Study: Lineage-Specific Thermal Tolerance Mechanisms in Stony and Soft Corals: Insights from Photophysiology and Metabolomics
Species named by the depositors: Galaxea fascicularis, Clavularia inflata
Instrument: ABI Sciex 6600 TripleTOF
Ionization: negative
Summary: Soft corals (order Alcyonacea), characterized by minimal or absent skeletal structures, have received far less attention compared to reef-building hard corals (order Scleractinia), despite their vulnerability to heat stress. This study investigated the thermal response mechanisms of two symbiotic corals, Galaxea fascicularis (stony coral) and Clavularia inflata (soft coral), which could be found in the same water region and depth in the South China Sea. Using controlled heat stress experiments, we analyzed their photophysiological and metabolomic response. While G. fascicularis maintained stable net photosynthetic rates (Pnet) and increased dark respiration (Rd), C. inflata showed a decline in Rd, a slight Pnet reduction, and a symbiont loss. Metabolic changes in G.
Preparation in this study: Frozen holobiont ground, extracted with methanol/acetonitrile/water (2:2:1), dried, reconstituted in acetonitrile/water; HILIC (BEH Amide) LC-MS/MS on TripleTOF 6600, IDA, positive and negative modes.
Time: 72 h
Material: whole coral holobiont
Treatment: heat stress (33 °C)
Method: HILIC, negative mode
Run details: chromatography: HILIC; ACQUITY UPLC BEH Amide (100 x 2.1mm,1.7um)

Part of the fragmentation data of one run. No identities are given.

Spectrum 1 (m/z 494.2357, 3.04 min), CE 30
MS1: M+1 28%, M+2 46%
436.2836	100
494.2290	14
275.2023	5
197.9575	3
218.0992	2
196.0426	2
458.2587	1
297.2773	1
239.2344	1

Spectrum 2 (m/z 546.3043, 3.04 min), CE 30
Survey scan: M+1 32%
494.3602	100
510.2021	62
275.1999	38
494.3103	12
213.9333	7
496.3688	6
218.1022	5
485.1326	5
277.2069	4
496.3488	4
269.9681	3
154.8955	3
236.1118	3
508.2364	3
496.3301	2
274.3399	1
231.2105	1
496.3958	1
276.2208	1
276.2033	1

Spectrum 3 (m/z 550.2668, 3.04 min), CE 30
275.1997	100
500.2850	50
512.2034	31
436.2685	8
494.3491	6
275.2262	5
215.9297	4
500.3309	4
275.2983	3
242.0909	3
231.2207	3
242.0768	2
514.2078	1
123.9496	1
72.9947	1

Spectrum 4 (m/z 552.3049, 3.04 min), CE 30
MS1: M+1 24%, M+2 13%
275.2007	100
327.2331	67
552.3077	64
502.2922	62
224.0685	53
277.2176	52
494.2308	33
500.2759	22
283.2490	21
516.1995	18
283.2363	17
253.2185	15
436.3095	13
87.9710	12
514.2230	11
500.2924	10
195.9725	9
276.2083	8
140.9772	6
89.9697	4
242.0835	4
436.2758	3

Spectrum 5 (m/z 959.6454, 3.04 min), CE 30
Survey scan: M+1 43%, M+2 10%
436.2813	100
959.6373	27
552.3079	3
923.5314	2

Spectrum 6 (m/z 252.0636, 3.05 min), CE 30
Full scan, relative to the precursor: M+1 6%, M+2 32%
197.9532	100

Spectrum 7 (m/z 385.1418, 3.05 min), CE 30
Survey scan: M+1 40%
310.1027	100
74.0237	54
292.0956	54
162.0573	52
160.0805	40
221.0988	28
42.0000	16
72.0113	5

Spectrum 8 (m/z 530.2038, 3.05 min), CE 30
494.2279	100
480.3078	64
255.2319	46
197.9570	5
138.9206	3
224.0696	2
253.9849	1
333.2707	1

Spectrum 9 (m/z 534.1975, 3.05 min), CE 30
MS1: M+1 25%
496.2257	100
498.2268	42
482.3121	8
199.9578	6
473.1486	5
494.2290	5
255.2364	3
480.3021	3
256.2411	2
140.9200	2
498.2703	2
309.2745	1
480.3354	1
201.9509	1
255.2122	1

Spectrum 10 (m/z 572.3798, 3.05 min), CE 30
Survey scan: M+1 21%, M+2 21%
522.3905	100
520.3705	7
536.2237	2
301.2183	1

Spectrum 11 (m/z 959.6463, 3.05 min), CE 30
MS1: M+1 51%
436.2797	100
959.6462	34
923.5660	2
552.3088	1

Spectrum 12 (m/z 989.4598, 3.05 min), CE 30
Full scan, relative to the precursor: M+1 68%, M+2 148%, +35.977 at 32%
989.4691	100
953.4898	50
953.6323	1
436.2859	1
480.3080	1
466.3224	1
436.2654	1

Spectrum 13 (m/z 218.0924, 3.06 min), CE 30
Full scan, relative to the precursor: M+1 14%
59.0146	100
60.0190	67
157.9861	41
40.0211	27

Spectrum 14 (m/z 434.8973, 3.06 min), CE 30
196.0322	100
399.2569	95
318.8860	74
318.9076	64
197.0292	33
78.9593	32
59.0153	27
109.0690	12

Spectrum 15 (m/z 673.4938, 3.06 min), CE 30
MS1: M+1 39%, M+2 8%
673.4894	100
140.0112	1
671.3380	1

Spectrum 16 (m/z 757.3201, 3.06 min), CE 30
757.3138	100
721.3245	22
721.3458	22
673.4946	20
703.3329	18
673.4655	15
703.4272	5
225.1232	1

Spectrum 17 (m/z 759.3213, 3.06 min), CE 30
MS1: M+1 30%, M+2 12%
759.3254	100
721.3659	1
699.4486	1
756.8958	1
705.3285	1

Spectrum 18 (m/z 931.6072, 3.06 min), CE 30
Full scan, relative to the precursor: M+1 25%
436.2807	100
895.5394	16
931.6116	14
759.3497	1
895.4955	1

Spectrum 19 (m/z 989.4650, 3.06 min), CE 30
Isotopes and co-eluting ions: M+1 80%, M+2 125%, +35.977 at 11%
989.4684	100
953.4891	47
480.3085	1
494.2436	1
596.1512	1

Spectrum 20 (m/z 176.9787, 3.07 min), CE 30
59.0128	100

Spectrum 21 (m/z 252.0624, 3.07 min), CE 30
86.0253	100
59.0126	83

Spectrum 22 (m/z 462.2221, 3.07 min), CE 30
462.2168	100
196.0368	66
265.2512	37
140.0103	28
277.1174	26
401.2477	25
233.1314	24
277.1383	11
78.9607	11
129.0727	9
418.2200	8
184.0917	6
184.1014	6
183.0842	6
152.9974	5
164.0722	4
234.1477	2

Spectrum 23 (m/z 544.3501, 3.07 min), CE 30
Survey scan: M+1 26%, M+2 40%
494.3610	100
492.3443	1

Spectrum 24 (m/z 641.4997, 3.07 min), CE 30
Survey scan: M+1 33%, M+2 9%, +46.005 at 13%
641.5017	100
508.3384	2
124.0160	1

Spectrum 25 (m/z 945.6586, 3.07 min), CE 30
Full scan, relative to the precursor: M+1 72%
436.2824	100
945.6464	11
641.5054	4
641.4820	3

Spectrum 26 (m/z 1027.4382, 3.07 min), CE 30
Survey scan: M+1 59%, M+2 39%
991.4636	100
955.4755	10
989.4575	8
953.4752	6
436.2781	5
989.4787	3
991.5369	3
989.4268	3
955.5178	3
480.3109	2
532.1923	1

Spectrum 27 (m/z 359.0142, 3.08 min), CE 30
217.0018	100
59.0144	47
173.0115	39
201.0243	18
126.0590	12
203.0189	7

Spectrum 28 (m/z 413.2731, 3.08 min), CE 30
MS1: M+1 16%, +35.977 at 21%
413.2734	100
129.1001	34
369.2799	34
130.0862	30
256.1939	17
238.1912	16
211.1475	15
221.0873	10
74.0258	9
88.0447	3

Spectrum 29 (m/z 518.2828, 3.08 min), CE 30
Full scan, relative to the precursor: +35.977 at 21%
466.3223	100
436.2799	55
468.3340	17
468.3126	15
249.1819	12
518.2772	11
222.0014	4
162.9742	2
278.0267	2
395.2476	1

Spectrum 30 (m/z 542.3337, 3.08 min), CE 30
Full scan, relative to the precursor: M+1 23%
492.3444	100
249.1855	17
468.3300	12
467.3254	5
468.2951	3
168.0443	2
465.3261	1
395.2557	1
218.1001	1

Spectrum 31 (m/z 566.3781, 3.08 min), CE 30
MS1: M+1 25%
492.3433	100
480.3104	20
255.2323	10
71.0139	1

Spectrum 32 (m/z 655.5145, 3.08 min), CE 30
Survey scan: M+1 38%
655.5151	100
494.3528	1
506.3216	1
124.0127	1

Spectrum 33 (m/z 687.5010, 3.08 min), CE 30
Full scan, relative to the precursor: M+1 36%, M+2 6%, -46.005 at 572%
687.5055	100
651.3941	4
577.3601	2
140.0117	2
655.5034	1
655.5294	1

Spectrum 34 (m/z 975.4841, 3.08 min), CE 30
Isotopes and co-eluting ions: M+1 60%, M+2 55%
975.4886	100
480.3091	6
939.5183	3
881.4845	2
921.5053	2
480.2812	1
921.4788	1

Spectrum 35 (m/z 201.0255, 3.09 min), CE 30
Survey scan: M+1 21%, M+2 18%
59.0144	100
157.0367	2

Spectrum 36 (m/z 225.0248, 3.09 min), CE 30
71.0141	100
139.9828	72
95.9369	52
134.9138	45
59.0144	37

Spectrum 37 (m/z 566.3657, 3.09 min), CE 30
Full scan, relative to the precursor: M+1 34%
492.3428	100
480.3073	47
255.2314	19
71.0136	4

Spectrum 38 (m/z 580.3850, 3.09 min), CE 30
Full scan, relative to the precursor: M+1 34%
494.3609	100
506.3244	20
281.2458	6
71.0138	5

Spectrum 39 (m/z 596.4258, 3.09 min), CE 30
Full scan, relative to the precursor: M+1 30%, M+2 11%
522.3888	100
494.3576	4
510.3430	2
521.3769	2

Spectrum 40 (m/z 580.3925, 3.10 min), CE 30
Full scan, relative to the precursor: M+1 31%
494.3599	100
71.0140	6
506.3228	5
281.2472	1

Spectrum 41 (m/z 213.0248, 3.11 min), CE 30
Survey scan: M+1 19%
71.0136	100
59.0137	29
70.7995	2

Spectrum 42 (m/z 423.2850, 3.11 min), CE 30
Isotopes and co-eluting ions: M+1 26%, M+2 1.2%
423.2796	100
78.9581	36
405.2649	4
255.2315	3

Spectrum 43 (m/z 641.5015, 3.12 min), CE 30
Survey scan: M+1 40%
641.5011	100
124.0163	1
492.3463	1
480.3083	1

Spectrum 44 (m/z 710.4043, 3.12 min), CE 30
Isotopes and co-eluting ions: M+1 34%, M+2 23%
201.0229	100
673.4931	42
229.0010	10
576.3478	10
576.3309	9
531.2933	6
576.3691	3
215.0212	3
480.3118	3
214.0258	2
59.0126	1

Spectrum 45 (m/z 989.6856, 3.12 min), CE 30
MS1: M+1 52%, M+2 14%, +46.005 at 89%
480.3075	100
989.6938	25
921.4944	8
283.2599	4
881.4718	4
939.5074	3
921.5538	2
494.3511	1

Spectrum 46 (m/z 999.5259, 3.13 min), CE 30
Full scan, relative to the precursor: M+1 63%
939.5100	100
921.4976	53
881.4658	39
903.4846	7
939.5576	4
863.4189	1
615.2866	1

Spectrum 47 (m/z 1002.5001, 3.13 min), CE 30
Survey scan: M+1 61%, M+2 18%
1002.5038	100
61.9881	5
942.5346	3
921.5048	2
942.4803	2
941.5119	1
924.4980	1
881.4473	1
924.4757	1
939.5628	1
939.5060	1
939.5320	1
884.4630	1
999.3054	1
939.6058	1
903.4998	1
881.5053	1

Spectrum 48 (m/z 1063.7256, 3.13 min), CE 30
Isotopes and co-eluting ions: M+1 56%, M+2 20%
554.3414	100
568.3937	60
480.3040	20
494.3614	13
1063.7279	11
989.6797	10
1002.5019	4
466.3214	4
989.7156	4
567.3555	2
480.3636	1
989.7707	1
568.3597	1
916.5998	1

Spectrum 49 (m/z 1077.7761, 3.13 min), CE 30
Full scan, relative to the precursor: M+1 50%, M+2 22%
568.3904	100
494.3578	17
1003.7540	6
1077.7722	4
570.4063	2
554.3416	2
930.6136	1
570.3795	1
569.4047	1
566.3781	1
496.3634	1

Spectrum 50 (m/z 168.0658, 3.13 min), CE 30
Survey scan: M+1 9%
70.0312	100

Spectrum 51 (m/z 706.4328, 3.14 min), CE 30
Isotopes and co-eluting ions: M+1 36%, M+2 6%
480.3083	100
544.3066	84
632.3967	77
347.2590	50
584.3803	32
255.2356	31
325.2009	20
413.2946	19
365.2653	14
600.3762	11
363.2586	9
236.1149	5
587.3596	5
218.1028	5
283.1931	5
293.1729	4
185.1517	4
59.0143	4
646.4376	3
582.3873	3
365.2850	3
584.4362	2

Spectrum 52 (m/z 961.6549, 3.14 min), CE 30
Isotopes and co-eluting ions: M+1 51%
480.3108	100
961.6649	23
466.3349	18
921.5011	5
881.4750	5
939.5139	4
903.4845	2
283.2668	1
478.7904	1
452.2732	1

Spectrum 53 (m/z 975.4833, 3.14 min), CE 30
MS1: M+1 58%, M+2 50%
975.4887	100
480.3071	3
921.4916	3
939.5059	3
881.4656	2
466.3308	1
903.4933	1

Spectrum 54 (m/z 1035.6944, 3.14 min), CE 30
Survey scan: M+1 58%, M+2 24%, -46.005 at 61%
554.3453	100
975.4839	79
540.3624	65
480.3088	35
466.3279	19
1035.6830	12
961.6693	11
939.5081	7
961.6300	4
921.5028	3
890.5895	1

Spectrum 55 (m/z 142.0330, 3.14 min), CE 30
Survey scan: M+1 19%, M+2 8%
60.0172	100
59.0111	10

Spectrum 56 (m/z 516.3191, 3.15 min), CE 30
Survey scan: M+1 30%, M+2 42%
466.3282	100
377.2440	1

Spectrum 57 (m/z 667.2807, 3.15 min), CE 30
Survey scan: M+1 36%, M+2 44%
587.2820	100
631.3100	18
667.2847	4
466.3274	1
569.2692	1

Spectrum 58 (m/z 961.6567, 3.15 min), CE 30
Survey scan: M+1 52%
480.3091	100
961.6618	28
466.3304	4
283.2645	2

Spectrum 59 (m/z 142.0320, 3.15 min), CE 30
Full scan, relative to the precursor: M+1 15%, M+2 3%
60.0194	100
59.0140	40

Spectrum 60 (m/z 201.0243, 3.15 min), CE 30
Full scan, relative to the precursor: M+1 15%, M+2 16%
59.0140	100
157.0369	1

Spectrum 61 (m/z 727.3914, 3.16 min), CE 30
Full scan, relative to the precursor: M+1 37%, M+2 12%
466.3282	100
202.0537	51
168.0645	42
246.0412	40
727.4009	16
494.3564	9
138.0554	6
480.3024	5
142.0317	3
217.0031	2
514.3357	1

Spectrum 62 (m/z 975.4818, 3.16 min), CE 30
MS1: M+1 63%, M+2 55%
975.4893	100
939.5046	3
921.4989	3
881.4579	2

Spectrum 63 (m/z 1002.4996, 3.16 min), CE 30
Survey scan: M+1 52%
1002.5089	100
975.4881	8
61.9886	7
942.5222	3
924.5019	1
942.4722	1
939.5233	1
921.5158	1
884.4453	1
